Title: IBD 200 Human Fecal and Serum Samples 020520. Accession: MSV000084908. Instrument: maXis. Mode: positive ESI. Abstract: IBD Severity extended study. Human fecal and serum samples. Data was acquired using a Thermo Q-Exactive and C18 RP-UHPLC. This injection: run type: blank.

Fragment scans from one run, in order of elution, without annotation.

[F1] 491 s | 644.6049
121.0137 999
137.0090 769
153.0040 434
171.0140 266
179.0016 208
373.2949 319
391.3053 962
392.3094 321
641.4726 295
642.4745 184

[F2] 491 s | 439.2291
166.9818 604
180.9982 635
181.9989 483
196.9923 460
238.9669 999
252.9836 884
254.9626 630
256.9776 819
269.0149 380
270.9937 958

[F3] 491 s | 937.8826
239.1123 370
433.3011 179
455.2985 324
471.3665 999
472.3654 462
479.2100 263
480.2084 257
487.2689 160
494.3729 190
511.3636 332

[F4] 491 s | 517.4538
121.0139 729
137.0087 999
153.0037 819
171.0134 513
221.1016 270
239.1135 488
475.3993 245
514.3746 278
515.2958 342
515.3682 260

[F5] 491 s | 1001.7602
433.2967 118
497.3775 102
511.3596 999
512.3619 429
513.3672 241
514.3701 84
525.3375 104
527.3517 152
551.2661 324
552.2676 125

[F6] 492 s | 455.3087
104.9821 54
118.9977 130
121.0139 999
122.0145 78
137.0088 711
138.0092 47
153.0037 343
155.0191 139
171.0138 251
453.2805 65

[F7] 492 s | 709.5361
331.3100 10
471.2832 10
523.9077 12
691.5212 16
693.5095 15
706.4597 11
706.4997 21
707.1689 35
707.3430 19
707.5027 999

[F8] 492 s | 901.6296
427.2989 14
429.2835 57
433.2974 999
434.2993 355
435.2971 142
436.2982 40
497.3785 137
498.3810 53
601.4843 20
635.3820 14

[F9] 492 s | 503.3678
121.0133 261
137.0090 999
153.0034 751
171.0135 588
221.1026 318
239.1119 577
323.2393 311
339.2277 621
340.2310 262
467.3334 319

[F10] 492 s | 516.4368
137.0081 100
153.0034 62
171.0142 55
221.1012 98
239.1138 166
391.3018 56
407.2990 58
475.4004 163
513.3674 999
514.3701 517

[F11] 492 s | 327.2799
77.0064 222
95.0166 82
118.9980 230
121.0136 999
137.0086 799
138.0070 77
138.9876 71
153.0020 379
155.0182 169
171.0147 177

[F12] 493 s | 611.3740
140.0677 343
179.0021 360
194.9962 313
197.0106 182
210.9939 118
213.0062 134
228.9995 117
307.2076 144
609.3370 999
609.4288 414

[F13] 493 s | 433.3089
164.9857 520
179.0014 999
180.0015 185
180.9811 344
194.9962 529
196.9765 130
197.0114 283
210.9912 158
213.0065 203
229.0015 180

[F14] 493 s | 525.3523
137.0067 285
507.4138 329
508.4138 246
509.3456 718
510.3488 223
523.3221 999

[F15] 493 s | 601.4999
164.9855 318
179.0015 999
180.9812 260
194.9959 739
197.0119 493
213.0064 382
229.0005 411
249.0788 272
598.3862 258
599.3879 597

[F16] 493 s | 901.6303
281.1072 13
429.2838 50
433.2975 999
434.2995 396
435.2979 166
436.3002 37
497.3801 145
498.3838 43
601.4802 17
635.3813 16

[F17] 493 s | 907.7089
429.2812 149
433.2967 999
434.2990 643
435.2965 538
436.2964 245
497.3812 736
498.3807 331
499.3822 140
601.4841 456
602.4846 234

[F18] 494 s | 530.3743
121.0142 12
137.0083 24
179.0005 21
210.9906 13
229.0000 15
509.3393 28
510.3439 32
511.3457 14
527.3505 999
528.3549 697

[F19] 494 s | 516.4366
137.0084 71
221.1032 95
239.1129 138
350.2773 54
359.2806 61
391.3038 47
475.3980 155
476.3993 49
513.3686 999
514.3724 527

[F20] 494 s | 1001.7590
433.2963 119
497.3776 82
511.3588 999
512.3618 426
513.3688 290
514.3764 73
527.3560 136
528.3542 77
551.2655 366
552.2675 112

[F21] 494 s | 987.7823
455.2951 72
487.2686 92
511.3586 999
512.3618 406
513.3707 826
514.3747 340
515.3716 151
525.3382 252
526.3402 87
527.3517 124

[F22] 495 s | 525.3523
137.0083 189
363.2331 227
507.4125 316
508.4177 178
509.3461 346
523.3223 999

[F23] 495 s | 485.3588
121.0137 123
137.0084 999
153.0036 626
155.0187 193
171.0140 440
221.1022 297
239.1126 350
323.2386 226
467.3370 379
468.3389 170

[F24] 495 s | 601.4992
164.9867 316
179.0008 999
180.0016 343
180.9820 350
194.9955 653
197.0099 371
213.0057 313
249.0783 407
281.1055 312
599.3870 775

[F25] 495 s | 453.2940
121.0135 999
137.0085 686
153.0039 400
164.9853 342
171.0129 259
179.0007 753
180.9828 226
194.9966 551
197.0109 279
213.0070 322

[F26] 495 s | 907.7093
429.2851 121
431.2622 111
433.2974 999
434.2995 662
435.2968 504
436.2968 189
497.3795 574
498.3823 245
601.4846 469
602.4839 236

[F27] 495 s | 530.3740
137.0092 35
153.0024 28
179.0013 44
194.9958 21
210.9926 17
228.9996 21
509.3416 30
510.3489 19
527.3502 999
528.3547 636

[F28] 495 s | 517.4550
121.0138 772
137.0088 999
153.0035 651
171.0140 422
221.1005 245
223.1171 213
239.1139 390
467.3348 186
514.3724 339
515.3719 234

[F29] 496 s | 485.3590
118.9983 119
137.0084 999
153.0037 784
155.0192 188
171.0143 480
221.1024 242
239.1126 260
323.2403 234
467.3358 322
468.3376 120

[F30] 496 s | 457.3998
118.9984 124
121.0137 999
122.0137 123
123.0107 63
137.0087 658
138.0099 88
153.0036 298
155.0181 121
171.0136 215
205.1073 55

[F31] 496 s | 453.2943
121.0137 999
137.0091 588
153.0033 362
164.9859 301
171.0147 254
179.0008 692
180.9823 224
194.9963 377
197.0122 285
229.0024 275

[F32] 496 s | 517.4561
121.0142 827
137.0087 999
153.0033 632
155.0192 196
171.0151 405
205.1086 202
239.1121 306
514.3676 244
515.3018 171
515.3773 233

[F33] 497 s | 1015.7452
487.2663 156
489.2831 145
511.3595 323
512.3641 118
513.3690 102
525.3375 943
526.3406 345
527.3519 999
528.3556 336
529.3586 221

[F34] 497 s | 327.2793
77.0059 331
81.0702 72
101.0415 73
118.9958 152
121.0140 999
122.0125 99
137.0084 877
153.0027 381
155.0208 92
171.0146 283

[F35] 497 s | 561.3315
178.9997 215
207.0322 174
225.0429 448
227.0203 174
293.1396 269
525.3359 368
558.3294 185
559.1293 999
559.3084 437
559.4042 305

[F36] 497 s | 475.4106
121.0139 999
122.0139 140
137.0086 816
138.0088 159
153.0039 402
155.0187 150
164.9862 130
171.0139 284
179.0014 369
194.9961 205

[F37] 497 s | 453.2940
121.0140 999
137.0092 700
153.0041 443
164.9860 292
171.0146 310
179.0013 704
180.9806 205
194.9963 452
213.0060 223
229.0012 263

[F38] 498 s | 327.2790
77.0056 355
118.9992 240
121.0139 999
132.9616 101
137.0084 626
153.0031 536
155.0209 217
171.0167 308
205.1089 94
223.1196 97

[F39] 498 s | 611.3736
140.0695 220
179.0015 256
194.9939 394
210.9898 141
213.0057 303
228.9983 199
263.0966 202
355.0714 327
609.3346 999
609.4266 489

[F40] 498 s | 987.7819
487.2722 76
511.3597 999
512.3624 374
513.3735 766
514.3744 303
515.3734 109
525.3367 243
526.3400 64
527.3502 97
575.3564 124

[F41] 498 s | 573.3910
137.0092 282
214.9866 227
225.0429 206
263.1435 373
293.1420 306
410.7803 237
570.3618 225
570.3980 232
571.3238 999
571.3972 330

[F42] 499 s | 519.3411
121.0133 694
135.0415 165
137.0090 999
153.0036 527
155.0183 158
171.0139 324
221.1019 160
239.1140 294
407.2802 157
467.3369 240

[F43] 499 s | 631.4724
179.0013 999
194.9965 853
197.0119 470
210.9907 293
213.0070 505
229.0007 416
263.0948 639
281.1045 627
628.3553 317
629.3577 505

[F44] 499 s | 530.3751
137.0081 26
153.0036 22
179.0012 53
193.0175 20
194.9969 27
210.9903 20
213.0083 20
509.3418 25
527.3499 999
528.3533 671

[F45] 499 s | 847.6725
238.9706 219
359.2774 471
369.2656 500
497.3796 379
829.6332 999
830.6426 578
831.6357 361
844.4999 226
845.5020 246
845.6714 325

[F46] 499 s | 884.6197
433.2964 999
434.2974 351
435.2952 167
457.3881 189
475.3978 502
476.3997 223
577.3948 205
579.3735 128
881.5713 153
882.5818 147

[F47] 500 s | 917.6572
323.2420 757
439.3042 467
441.3154 606
447.2769 412
473.2874 999
487.2689 391
511.3601 413
635.3777 729
901.6042 481
915.7480 334

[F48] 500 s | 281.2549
79.0544 149
81.0696 146
83.0853 38
85.0287 999
86.0316 36
93.0700 74
95.0491 52
95.0852 137
97.0651 49
113.0611 47

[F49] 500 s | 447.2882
164.9864 137
179.0013 999
180.0015 139
194.9964 600
195.9952 112
196.9743 92
197.0111 369
210.9911 233
213.0065 317
229.0006 313

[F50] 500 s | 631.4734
179.0007 999
194.9960 846
197.0105 371
210.9917 421
213.0066 364
229.0017 429
263.0957 606
281.1048 979
613.4477 385
629.3668 468

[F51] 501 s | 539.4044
73.0474 273
211.1257 231
223.0629 346
225.0487 238
282.2799 238
285.0111 445
299.0619 308
355.0685 582
379.3137 389
523.4086 999

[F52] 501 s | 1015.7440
487.2721 82
489.2816 81
511.3578 250
512.3604 84
525.3395 999
526.3395 368
527.3526 889
528.3560 314
529.3552 133
539.3875 83

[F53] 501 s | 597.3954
179.0014 999
180.9817 307
194.9960 675
197.0121 341
213.0080 298
214.9841 210
229.0009 334
249.0793 243
281.1065 195
595.4124 284

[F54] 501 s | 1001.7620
433.2984 117
497.3764 95
511.3587 999
512.3619 428
513.3685 237
514.3699 70
525.4077 87
527.3550 84
551.2671 216
552.2687 70

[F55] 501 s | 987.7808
487.2710 69
511.3590 999
512.3613 401
513.3725 818
514.3751 329
515.3705 117
525.3366 213
526.3412 86
527.3521 110
528.3555 51

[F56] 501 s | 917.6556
323.2366 705
439.3081 337
441.2850 337
441.3176 512
447.2757 534
473.2888 999
487.2692 464
635.3754 571
636.3809 352
915.7527 310

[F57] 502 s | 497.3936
121.0134 999
122.0140 138
137.0083 823
138.0082 101
153.0036 456
155.0190 186
171.0138 342
205.1083 107
223.1167 124
339.2273 111

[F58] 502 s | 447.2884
164.9860 135
179.0013 999
180.0022 125
180.9831 89
194.9961 627
197.0111 334
210.9908 202
213.0066 271
229.0014 257
263.0937 86

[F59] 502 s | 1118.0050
457.3880 229
475.3983 760
476.4014 339
641.4769 999
642.4789 417
643.4755 246
643.5836 949
644.5867 488
769.6689 400
770.6688 203

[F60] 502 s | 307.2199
118.9978 178
121.0135 999
122.0129 153
122.9934 85
130.9992 49
137.0083 662
139.0074 75
153.0029 333
155.0185 168
171.0144 305

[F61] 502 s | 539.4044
223.0628 293
225.0448 285
266.9995 315
282.2791 339
285.0083 280
299.0616 279
355.0678 545
356.0673 237
379.3119 390
523.4113 999

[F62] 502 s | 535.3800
121.0138 394
178.9998 794
180.9792 398
194.9959 496
196.9755 993
214.9863 999
223.0635 463
256.9777 366
285.0102 559
355.0709 933

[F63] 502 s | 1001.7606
433.2964 131
497.3791 87
511.3592 999
512.3613 383
513.3682 268
514.3748 73
525.4119 98
527.3536 134
551.2662 233
552.2670 100

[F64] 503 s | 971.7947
497.3800 999
498.3825 375
499.3814 125
500.3819 26
511.3597 12

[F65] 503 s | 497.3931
118.9987 71
121.0137 999
122.0140 117
137.0086 806
138.0083 94
153.0038 397
155.0180 87
171.0138 297
205.1077 129
223.1194 92

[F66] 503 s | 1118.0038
457.3901 273
475.3983 844
476.4020 329
641.4762 999
642.4776 488
643.4771 264
643.5854 899
644.5867 485
769.6688 313
770.6757 200

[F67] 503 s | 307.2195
81.0691 51
118.9988 239
121.0138 999
122.0137 137
123.0110 177
137.0087 471
139.0081 100
153.0041 248
155.0177 224
171.0148 215

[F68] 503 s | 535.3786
137.0085 443
179.0013 696
196.9747 991
197.0124 386
212.9687 439
213.0050 368
214.9864 999
223.0636 471
285.0085 386
355.0714 619

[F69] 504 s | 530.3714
121.0141 27
137.0098 48
171.0130 29
179.0026 43
194.9973 22
197.0120 22
213.0063 26
509.3445 31
527.3498 999
528.3516 579

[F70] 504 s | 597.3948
164.9857 390
179.0008 999
180.9811 303
194.9964 754
197.0119 390
213.0072 292
229.0008 393
249.0796 376
267.0887 288
595.4118 328

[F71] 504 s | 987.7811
473.2912 50
487.2690 52
511.3595 999
512.3620 356
513.3732 828
514.3757 302
515.3768 140
525.3391 200
526.3405 67
527.3536 106

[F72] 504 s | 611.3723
140.0673 331
179.0009 306
194.9974 333
210.9903 273
229.0032 294
281.1050 255
355.0717 314
609.3368 999
609.3945 509
609.4350 549

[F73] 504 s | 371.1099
73.0471 999
137.0085 257
250.9669 296
265.0168 285
266.9991 968
268.0007 309
268.9802 493
285.0079 977
299.0617 401
326.3394 266

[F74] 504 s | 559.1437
137.0088 412
193.0176 390
223.0659 307
225.0449 889
293.1414 599
323.2417 294
399.2745 404
525.3378 795
556.3876 566
557.3112 999

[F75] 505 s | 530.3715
137.0089 46
153.0036 37
179.0005 68
194.9962 45
197.0118 26
213.0042 22
509.3475 38
510.3497 34
527.3502 999
528.3542 633

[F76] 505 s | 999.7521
433.2980 87
497.3792 83
511.3588 999
512.3617 367
513.3688 243
525.4103 78
527.3531 108
528.3528 63
551.2677 162
552.2683 69

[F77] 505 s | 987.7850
487.2679 64
509.3375 33
511.3593 999
512.3605 405
513.3724 792
514.3779 286
515.3777 102
525.3376 150
526.3406 58
527.3545 80

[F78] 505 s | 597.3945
164.9849 291
179.0014 999
180.9806 290
194.9964 595
197.0108 586
213.0064 361
214.9870 224
229.0015 371
249.0804 290
595.4080 336

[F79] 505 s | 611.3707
140.0686 222
179.0013 426
194.9954 284
229.0023 210
281.1032 228
355.0710 424
599.4352 196
609.3384 999
609.3939 466
609.4344 484

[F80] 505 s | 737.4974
391.2988 86
410.2793 150
433.2987 268
434.2967 115
501.3622 90
719.4734 83
733.4247 95
734.4406 178
735.3768 94
735.4601 999

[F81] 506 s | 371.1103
73.0472 999
99.0634 211
149.0464 164
250.9670 218
266.9979 756
268.0009 161
268.9793 273
281.0497 193
285.0098 687
299.0612 265

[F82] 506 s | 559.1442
153.0043 323
193.0187 416
207.0318 324
225.0424 760
293.1424 348
323.2404 278
525.3376 857
556.3881 652
557.3107 999
557.3886 506

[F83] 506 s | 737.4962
339.0556 85
410.2781 98
410.7816 88
433.2954 408
434.2982 174
734.3732 90
734.4330 117
734.5325 96
735.3864 114
735.4623 999

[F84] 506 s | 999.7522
433.2958 113
497.3803 58
511.3587 999
512.3618 381
513.3672 239
514.3759 56
525.4095 98
527.3547 136
551.2645 189
552.2694 93

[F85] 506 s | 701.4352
153.0019 35
179.0018 78
697.3870 42
697.5458 66
698.3943 315
698.4572 46
698.5411 89
699.4062 999
699.4838 137
699.5875 44

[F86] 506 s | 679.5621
350.2752 666
353.2852 922
359.2804 999
359.7797 253
360.2812 254
368.2890 329
676.4121 324
676.4658 295
677.3750 396
677.4459 310

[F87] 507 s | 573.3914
179.0013 503
193.0162 405
214.9857 223
263.1439 419
293.1409 275
410.2791 358
411.2742 316
570.3653 236
571.3305 999
571.3904 449

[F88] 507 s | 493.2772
121.0136 855
137.0085 999
153.0035 429
155.0190 183
171.0138 277
203.0936 230
205.1069 212
221.1023 314
239.1125 203
240.9501 164

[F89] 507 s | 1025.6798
511.3560 64
525.3387 232
526.3419 65
535.3679 75
539.3889 47
549.2467 42
551.2655 999
552.2671 424
553.2644 265
554.2662 75

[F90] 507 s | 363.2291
179.0013 999
193.0169 855
194.9966 562
197.0118 314
209.0115 397
210.9918 177
211.0273 521
213.0074 247
227.0225 391
229.0024 243

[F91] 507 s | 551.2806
137.0112 249
153.0036 193
171.0139 199
196.9757 347
214.9863 160
221.0999 167
228.9955 180
549.2857 999
549.3679 147
549.4175 141

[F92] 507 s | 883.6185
433.2962 999
434.2981 378
435.2992 137
457.3890 95
475.3985 280
476.3993 137
509.2926 102
577.3931 133
579.3763 149
881.5729 222

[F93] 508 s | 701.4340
179.0024 60
194.9991 39
197.0102 45
697.5475 70
698.3954 209
698.4689 61
698.5477 120
699.4051 999
699.4900 95
699.5404 67

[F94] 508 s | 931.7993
423.1854 161
433.2979 694
434.2987 778
435.2967 999
436.2988 385
437.2943 101
473.2909 146
479.2098 246
601.4855 169
912.7172 113

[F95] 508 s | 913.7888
433.2986 771
434.2984 999
435.2993 921
436.2936 401
439.3017 460
447.2816 338
601.4827 507
602.4880 519
603.4882 765
604.4850 347

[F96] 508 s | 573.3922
179.0018 209
196.9757 318
214.9864 224
263.1409 305
293.1448 215
410.2782 322
410.7778 204
411.2744 278
571.3269 999
571.4077 542

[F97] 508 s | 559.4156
137.0083 379
153.0033 320
207.0322 518
225.0436 401
227.0237 406
293.1410 411
525.3384 999
556.3870 330
557.3135 613
557.3874 455

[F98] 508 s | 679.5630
153.0031 215
335.1987 195
350.2745 395
353.2808 669
359.2799 999
359.7807 395
368.2837 441
407.2946 193
676.4578 243
677.3776 271

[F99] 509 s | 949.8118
457.3878 349
458.3904 131
473.2900 261
474.2925 115
475.3981 999
476.4007 388
477.3995 140
479.2098 60
601.4837 132
769.6690 97

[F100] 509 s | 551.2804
137.0089 179
153.0033 330
196.9732 350
216.9847 167
221.1039 179
263.1130 214
385.2562 169
549.2353 244
549.2864 999
549.3786 206

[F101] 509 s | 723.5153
239.1141 14
475.4013 30
705.4875 27
709.4406 14
719.4681 18
720.3934 14
720.4627 56
721.3168 17
721.3864 19
721.4835 999

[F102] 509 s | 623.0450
121.0137 581
137.0078 365
171.0144 152
391.3069 199
393.9681 173
455.9853 179
475.9910 185
477.9857 293
540.0053 999
558.0141 273

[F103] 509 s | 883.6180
405.3195 86
433.2979 999
434.2996 286
435.3000 111
475.3958 325
476.4014 130
509.2924 88
561.3629 93
577.3932 130
881.5751 186

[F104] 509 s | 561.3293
207.0322 373
211.0282 376
225.0432 725
293.1460 427
399.2685 349
525.3376 999
526.3443 474
558.3165 423
559.3135 941
559.4046 376

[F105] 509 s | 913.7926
433.2960 714
434.3006 612
435.2956 999
439.3082 387
447.2770 386
601.4799 336
602.4844 481
603.4834 859
604.4886 353
635.3729 292

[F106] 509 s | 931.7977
433.2966 716
434.2987 817
435.2970 999
436.2964 317
437.2965 93
457.3129 93
601.4843 150
602.4855 125
769.6672 112
912.7167 93

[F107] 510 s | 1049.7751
433.2943 69
525.3425 173
526.3432 63
527.3541 166
561.3124 81
573.3783 419
574.3809 170
575.3589 999
576.3592 395
577.3616 191

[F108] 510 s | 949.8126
457.3880 326
458.3912 126
473.2902 288
474.2913 121
475.2840 70
475.3984 999
476.4010 372
477.3995 130
601.4847 135
769.6709 107

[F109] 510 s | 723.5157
121.0150 13
391.2986 14
475.4020 22
483.3277 16
705.4826 19
705.5278 17
707.4952 14
720.4504 48
721.4099 37
721.4816 999

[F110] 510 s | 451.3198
164.9866 353
179.0012 999
180.0012 229
180.9823 216
194.9967 486
197.0112 348
210.9912 169
213.0067 233
229.0023 234
249.0783 158

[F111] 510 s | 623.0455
121.0139 474
137.0084 350
153.0036 223
171.0134 155
391.3041 183
455.9862 150
475.9906 154
477.9875 254
540.0045 999
558.0126 295

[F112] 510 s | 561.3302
193.0166 409
194.9964 302
207.0322 392
209.0151 307
225.0439 612
293.1422 394
525.3394 999
526.3421 458
558.3082 286
559.3104 393

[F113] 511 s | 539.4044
137.0097 172
171.0160 110
211.1253 156
239.1157 170
282.2789 314
379.3106 314
380.3143 181
523.4099 999
524.4106 329
537.3406 170

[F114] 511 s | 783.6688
194.9957 366
229.0013 285
281.1042 290
289.1989 337
307.2113 580
308.2121 272
457.3852 279
475.3979 999
601.4858 332
767.6168 299

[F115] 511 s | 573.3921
137.0073 255
194.9958 258
211.0281 245
227.0233 251
229.0022 257
263.1421 408
293.1411 249
410.2747 263
570.4004 363
571.3272 999

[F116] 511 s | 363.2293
179.0014 999
193.0172 809
194.9965 564
197.0119 277
209.0122 344
210.9922 176
211.0272 526
213.0071 228
227.0230 382
229.0023 248

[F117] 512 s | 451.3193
164.9853 401
179.0008 999
180.0014 249
180.9815 269
194.9965 543
197.0109 356
210.9913 228
213.0070 309
229.0009 266
249.0796 167

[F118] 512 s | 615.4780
140.0684 206
179.0028 598
194.9962 379
197.0104 259
213.0063 220
229.0052 290
263.0943 287
281.1049 218
612.3601 258
613.3688 999
